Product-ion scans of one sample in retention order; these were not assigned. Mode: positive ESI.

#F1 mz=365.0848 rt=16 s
mz,intensity
70.065,1
84.081,1
112.087,1
114.092,1
143.032,1
200.077,1
203.053,1
216.123,1
244.080,1
246.029,1
365.085,100

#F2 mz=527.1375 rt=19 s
mz,intensity
70.065,9
72.081,4
84.081,11
86.097,4
91.891,6
110.071,7
111.044,6
116.071,5
129.102,5
130.086,8
148.113,5
152.071,4
156.077,4
203.103,4
225.758,4
263.238,3
369.933,4
527.138,100

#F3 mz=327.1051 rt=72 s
mz,intensity
55.055,2
70.065,6
84.081,4
86.060,3
86.097,6
89.060,2
91.892,2
111.044,3
126.055,2
133.086,2
140.071,5
166.086,4
208.884,2
264.874,5
281.186,3
283.129,5
283.144,3
327.105,100

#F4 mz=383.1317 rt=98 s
mz,intensity
70.065,5
81.034,7
84.081,7
158.851,5
183.212,5
209.203,6
220.070,13
221.079,10
227.964,6
232.929,6
254.993,7
263.049,6
374.424,6
383.132,100

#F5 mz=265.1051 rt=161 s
mz,intensity
87.044,2
99.044,2
101.060,2
109.065,1
121.101,2
123.081,2
125.060,1
149.096,1
157.050,2
213.113,3
220.097,2
231.123,3
231.138,1
247.096,1
248.092,2
248.128,1
249.112,2
265.105,100

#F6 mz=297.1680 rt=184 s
mz,intensity
81.034,6
81.070,6
93.070,7
95.049,9
95.086,9
97.065,7
99.044,7
105.070,7
107.049,6
109.065,6
123.081,6
133.065,11
135.081,9
161.133,7
166.050,6
237.110,10
243.138,6
297.167,100

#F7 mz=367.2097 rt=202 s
mz,intensity
59.050,3
67.055,2
81.034,5
91.890,2
93.070,3
99.044,4
109.065,3
123.081,3
134.097,3
150.092,2
180.102,3
183.102,2
188.071,2
194.118,2
303.170,3
331.191,3
349.200,4
367.209,100

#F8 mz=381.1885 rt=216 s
mz,intensity
69.034,7
81.034,11
81.070,8
86.097,12
95.049,7
97.065,6
105.070,6
107.085,6
111.081,6
125.096,9
127.076,7
137.060,9
163.112,6
180.102,7
222.113,6
321.167,7
363.176,8
381.188,100

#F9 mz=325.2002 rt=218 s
mz,intensity
81.034,18
81.070,16
93.070,12
95.049,12
95.086,16
99.044,14
107.086,15
109.065,12
121.101,14
123.081,22
125.097,13
127.076,12
149.096,16
165.091,15
183.102,13
289.180,13
307.191,14
325.199,100

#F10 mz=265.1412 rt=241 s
mz,intensity
61.032,5
68.891,5
85.065,9
86.097,20
107.086,8
109.065,11
111.080,7
119.086,14
122.071,16
149.957,7
165.055,9
167.107,9
191.106,6
247.181,10
265.141,100

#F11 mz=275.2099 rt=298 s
mz,intensity
59.055,16
70.065,17
88.076,22
90.977,19
91.891,42
97.065,21
129.946,17
139.075,16
157.050,45
247.090,19
270.242,17
275.210,100

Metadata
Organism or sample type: Homo sapiens
Acquired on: Q Exactive
Study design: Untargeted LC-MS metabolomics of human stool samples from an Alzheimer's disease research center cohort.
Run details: material: stool
Study: U19 Stanford ADRC Samples
MassIVE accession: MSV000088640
